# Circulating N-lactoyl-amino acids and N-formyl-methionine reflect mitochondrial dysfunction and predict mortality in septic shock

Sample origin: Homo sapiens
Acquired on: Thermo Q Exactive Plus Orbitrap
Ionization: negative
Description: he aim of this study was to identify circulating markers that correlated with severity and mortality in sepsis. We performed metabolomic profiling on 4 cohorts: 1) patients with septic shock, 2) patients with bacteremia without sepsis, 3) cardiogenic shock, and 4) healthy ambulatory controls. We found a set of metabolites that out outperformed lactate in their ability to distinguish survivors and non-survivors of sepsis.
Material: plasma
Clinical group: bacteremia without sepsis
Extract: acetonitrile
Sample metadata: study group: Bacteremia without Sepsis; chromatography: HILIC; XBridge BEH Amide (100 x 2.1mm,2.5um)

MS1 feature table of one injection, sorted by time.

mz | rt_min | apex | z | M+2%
187.098 | 3.71 | 2.2e5 | - | -
222.077 | 3.71 | 2.1e5 | - | -
167.066 | 3.71 | 2.1e5 | - | -
112.015 | 3.71 | 2.1e5 | - | -
245.012 | 3.71 | 1.8e5 | - | -
481.245 | 3.71 | 1.7e5 | - | -
188.093 | 3.71 | 1.6e5 | - | -
106.981 | 3.71 | 1.6e5 | - | -
99.046 | 3.71 | 1.2e5 | - | -
180.067 | 3.71 | 1.1e5 | - | -
88.041 | 3.71 | 1.1e5 | - | -
157.062 | 3.71 | 1.1e5 | - | -
114.056 | 3.71 | 9.8e4 | - | -
91.051 | 3.71 | 9.1e4 | - | -
172.062 | 3.71 | 8.7e4 | - | -
171.066 | 3.71 | 8.1e4 | - | -
98.036 | 3.71 | 7.9e4 | - | -
185.082 | 3.71 | 7.6e4 | - | -
357.083 | 3.71 | 7.4e4 | - | -
156.030 | 3.71 | 7.4e4 | - | -
157.051 | 3.71 | 7.1e4 | - | -
303.233 | 3.71 | 6.9e4 | - | -
90.011 | 3.71 | 6.3e4 | - | -
123.056 | 3.71 | 5.9e4 | - | -
139.016 | 3.71 | 5.9e4 | - | -
321.056 | 3.71 | 4.9e4 | - | -
152.035 | 3.71 | 3.3e4 | - | -
105.053 | 3.73 | 7.6e5 | - | -
129.056 | 3.73 | 6.1e5 | - | -
145.014 | 3.73 | 5.9e5 | - | -
167.046 | 3.73 | 5.7e5 | - | -
189.004 | 3.73 | 5.2e5 | 1 | -
74.025 | 3.73 | 5.0e5 | - | -
104.044 | 3.73 | 4.9e5 | - | -
283.264 | 3.73 | 4.7e5 | 1 | -
159.030 | 3.73 | 4.3e5 | - | -
161.046 | 3.73 | 3.2e5 | - | -
281.249 | 3.73 | 3.0e5 | 1 | -
195.033 | 3.73 | 2.8e5 | - | -
279.233 | 3.73 | 2.7e5 | 1 | -
144.030 | 3.73 | 2.6e5 | - | -
180.034 | 3.73 | 2.4e5 | - | -
210.033 | 3.73 | 2.2e5 | - | -
152.002 | 3.73 | 2.1e5 | - | -
254.040 | 3.73 | 2.1e5 | - | -
106.056 | 3.73 | 1.8e5 | - | -
112.040 | 3.73 | 1.7e5 | - | -
233.045 | 3.73 | 1.6e5 | - | -
288.010 | 3.73 | 1.4e5 | - | -
253.083 | 3.73 | 1.4e5 | - | -
155.046 | 3.73 | 1.4e5 | - | -
228.043 | 3.73 | 1.3e5 | - | -
269.212 | 3.73 | 1.3e5 | - | -
182.950 | 3.73 | 1.2e5 | - | -
252.080 | 3.73 | 1.2e5 | - | -
253.218 | 3.73 | 1.2e5 | - | -
110.025 | 3.73 | 1.0e5 | - | -
332.017 | 3.73 | 9.9e4 | - | -
122.025 | 3.73 | 9.2e4 | - | -
275.023 | 3.73 | 9.1e4 | - | -
260.033 | 3.73 | 7.8e4 | - | -
171.103 | 3.73 | 7.4e4 | - | -
123.020 | 3.73 | 7.1e4 | - | -
141.031 | 3.73 | 6.1e4 | - | -
159.103 | 3.73 | 5.8e4 | - | -
284.991 | 3.73 | 4.8e4 | - | -
241.218 | 3.73 | 4.3e4 | - | -
122.976 | 3.73 | 4.1e4 | - | -
103.015 | 3.73 | 4.1e4 | - | -
126.020 | 3.73 | 3.9e4 | - | -
120.038 | 3.73 | 3.7e4 | - | -
271.228 | 3.73 | 3.4e4 | - | -
139.007 | 3.75 | 8.0e5 | - | -
115.040 | 3.75 | 5.5e5 | - | -
158.046 | 3.75 | 3.2e5 | - | -
254.939 | 3.75 | 1.9e5 | - | -
234.931 | 3.75 | 1.4e5 | - | -
329.923 | 3.75 | 1.4e5 | - | -
222.044 | 3.75 | 1.3e5 | - | -
251.945 | 3.75 | 1.1e5 | - | -
143.071 | 3.75 | 1.1e5 | - | -
253.942 | 3.75 | 9.8e4 | - | -
278.938 | 3.75 | 8.1e4 | - | -
110.036 | 3.75 | 6.2e4 | - | -
257.925 | 3.75 | 6.1e4 | - | -
409.995 | 3.75 | 6.0e4 | - | -
356.916 | 3.75 | 5.8e4 | - | -
236.928 | 3.75 | 5.6e4 | - | -
136.863 | 3.75 | 5.0e4 | - | -
302.928 | 3.75 | 4.6e4 | - | -
297.244 | 3.75 | 4.4e4 | - | -
222.991 | 3.75 | 4.4e4 | - | -
277.941 | 3.75 | 4.1e4 | - | -
295.808 | 3.75 | 4.0e4 | - | -
154.062 | 3.75 | 3.8e4 | - | -
134.036 | 3.75 | 3.6e4 | - | -
185.118 | 3.75 | 3.5e4 | - | -
169.087 | 3.75 | 3.4e4 | - | -
406.975 | 3.75 | 3.3e4 | - | -
330.919 | 3.77 | 5.6e5 | 1 | 44
128.047 | 3.77 | 5.0e5 | - | -
100.004 | 3.77 | 4.4e5 | - | -
312.909 | 3.77 | 2.9e5 | - | -
230.997 | 3.77 | 2.0e5 | - | -
305.055 | 3.77 | 1.8e5 | - | -
232.028 | 3.77 | 1.0e5 | - | -
369.083 | 3.77 | 1.0e5 | - | -
157.087 | 3.77 | 9.7e4 | - | -
479.229 | 3.77 | 9.0e4 | - | -
243.160 | 3.77 | 8.0e4 | - | -
322.093 | 3.77 | 7.1e4 | - | -
307.052 | 3.77 | 6.1e4 | - | -
267.035 | 3.77 | 5.6e4 | - | -
124.040 | 3.77 | 4.9e4 | - | -
137.987 | 3.79 | 1.3e5 | - | -
164.023 | 3.79 | 1.2e5 | - | -
328.998 | 3.79 | 8.7e4 | - | -
259.013 | 3.79 | 6.7e4 | - | -
220.887 | 3.79 | 6.4e4 | - | -
136.052 | 3.79 | 5.5e4 | - | -
520.140 | 3.79 | 4.3e4 | - | -
102.056 | 3.79 | 4.0e4 | - | -
136.040 | 3.79 | 4.0e4 | - | -
224.028 | 3.81 | 7.0e5 | - | -
210.932 | 3.81 | 4.5e5 | - | -
137.024 | 3.81 | 3.3e5 | - | -
207.014 | 3.81 | 2.9e5 | - | -
266.061 | 3.81 | 2.8e5 | - | -
232.976 | 3.81 | 1.7e5 | - | -
303.002 | 3.81 | 1.5e5 | - | -
325.165 | 3.81 | 1.4e5 | - | -
327.162 | 3.81 | 1.2e5 | - | -
345.156 | 3.81 | 1.2e5 | - | -
209.934 | 3.81 | 1.2e5 | - | -
289.189 | 3.81 | 1.1e5 | - | -
227.021 | 3.81 | 1.0e5 | - | -
143.131 | 3.81 | 9.8e4 | - | -
179.029 | 3.81 | 8.7e4 | - | -
187.121 | 3.81 | 7.4e4 | - | -
168.041 | 3.81 | 6.3e4 | - | -
336.899 | 3.81 | 5.6e4 | - | -
315.042 | 3.83 | 6.9e5 | 1 | -
526.762 | 3.83 | 6.5e5 | - | -
220.971 | 3.83 | 4.8e5 | - | -
160.936 | 3.83 | 4.7e5 | - | -
166.835 | 3.83 | 4.6e5 | - | -
398.850 | 3.83 | 4.0e5 | - | -
536.135 | 3.83 | 2.6e5 | 1 | -
343.995 | 3.83 | 2.5e5 | - | -
262.039 | 3.83 | 2.2e5 | - | -
214.997 | 3.83 | 2.1e5 | - | -
144.103 | 3.83 | 2.0e5 | - | -
168.832 | 3.83 | 1.8e5 | - | -
100.023 | 3.83 | 1.8e5 | - | -
222.968 | 3.83 | 1.8e5 | - | -
195.906 | 3.83 | 1.6e5 | - | -
166.984 | 3.83 | 1.4e5 | - | -
242.044 | 3.83 | 1.4e5 | - | -
161.842 | 3.83 | 1.4e5 | - | -
117.929 | 3.83 | 1.2e5 | - | -
187.061 | 3.83 | 1.1e5 | - | -
233.084 | 3.83 | 1.1e5 | - | -
144.012 | 3.83 | 1.0e5 | - | -
183.016 | 3.83 | 1.0e5 | - | -
272.104 | 3.83 | 9.0e4 | - | -
118.041 | 3.83 | 8.6e4 | - | -
175.025 | 3.83 | 8.2e4 | - | -
208.062 | 3.83 | 7.5e4 | - | -
138.890 | 3.83 | 7.3e4 | - | -
173.968 | 3.83 | 7.2e4 | - | -
190.018 | 3.83 | 7.0e4 | - | -
261.088 | 3.83 | 7.0e4 | - | -
166.860 | 3.83 | 6.9e4 | - | -
87.020 | 3.83 | 6.8e4 | - | -
273.146 | 3.83 | 6.8e4 | - | -
197.046 | 3.83 | 6.6e4 | - | -
280.937 | 3.83 | 5.5e4 | - | -
156.044 | 3.83 | 5.5e4 | - | -
323.065 | 3.83 | 5.2e4 | - | -
142.999 | 3.83 | 4.4e4 | - | -
150.887 | 3.85 | 7.5e5 | - | -
152.884 | 3.85 | 7.1e5 | - | -
270.798 | 3.85 | 6.8e5 | - | -
219.037 | 3.85 | 6.8e5 | - | -
201.027 | 3.85 | 6.1e5 | 1 | -
147.047 | 3.85 | 5.9e5 | - | -
568.773 | 3.85 | 5.5e5 | - | -
210.842 | 3.85 | 5.5e5 | - | -
249.061 | 3.85 | 5.4e5 | - | -
157.027 | 3.85 | 5.3e5 | - | -
440.860 | 3.85 | 5.1e5 | - | -
336.073 | 3.85 | 5.1e5 | - | -
276.978 | 3.85 | 4.6e5 | - | -
195.052 | 3.85 | 4.4e5 | - | -
235.069 | 3.85 | 4.4e5 | - | -
181.072 | 3.85 | 4.3e5 | - | -
158.021 | 3.85 | 4.0e5 | - | -
208.845 | 3.85 | 4.0e5 | - | -
98.967 | 3.85 | 3.9e5 | - | -
132.900 | 3.85 | 3.6e5 | - | -
